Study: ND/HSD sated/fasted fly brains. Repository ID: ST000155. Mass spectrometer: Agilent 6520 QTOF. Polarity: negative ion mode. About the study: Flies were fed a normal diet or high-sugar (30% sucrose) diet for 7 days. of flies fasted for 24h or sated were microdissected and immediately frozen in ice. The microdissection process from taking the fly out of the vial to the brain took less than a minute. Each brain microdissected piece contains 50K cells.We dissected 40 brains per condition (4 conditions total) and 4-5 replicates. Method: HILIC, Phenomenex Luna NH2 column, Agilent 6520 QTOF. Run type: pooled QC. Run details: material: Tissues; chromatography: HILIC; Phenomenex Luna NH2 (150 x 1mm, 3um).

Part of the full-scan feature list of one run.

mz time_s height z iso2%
121.029 161 1.7e3 - -
474.844 161 9.7e2 - -
194.082 161 7.6e2 - -
492.799 161 7.6e2 - -
214.913 162 1.9e3 - -
335.902 162 1.6e3 - -
285.046 162 1.1e3 - -
414.825 162 1.0e3 - -
423.323 162 9.5e2 - -
452.815 162 9.0e2 - -
130.089 162 8.6e2 - -
414.872 162 7.0e2 - -
1002.922 163 2.8e3 - -
1000.925 163 2.8e3 - -
390.962 163 1.7e3 - -
129.091 163 1.6e3 - -
330.997 163 1.5e3 - -
112.985 163 1.1e3 - -
324.219 163 1.1e3 - -
392.840 163 8.3e2 - -
212.076 163 7.4e2 - -
201.027 164 1.5e3 - -
236.175 164 1.1e3 - -
269.248 164 9.7e2 - -
185.154 164 9.6e2 - -
111.020 164 8.4e2 - -
158.124 164 8.1e2 - -
129.055 164 8.1e2 - -
178.086 165 2.3e3 - -
235.181 165 2.1e3 - -
159.082 165 1.3e3 - -
784.492 165 1.1e3 1 -
830.601 166 2.1e3 - -
1031.978 166 8.5e2 - -
828.576 167 2.7e3 - -
764.540 167 2.5e3 1 -
838.557 167 2.4e3 1 -
762.529 167 1.9e3 1 -
776.547 167 1.5e3 - -
778.558 167 9.8e2 - -
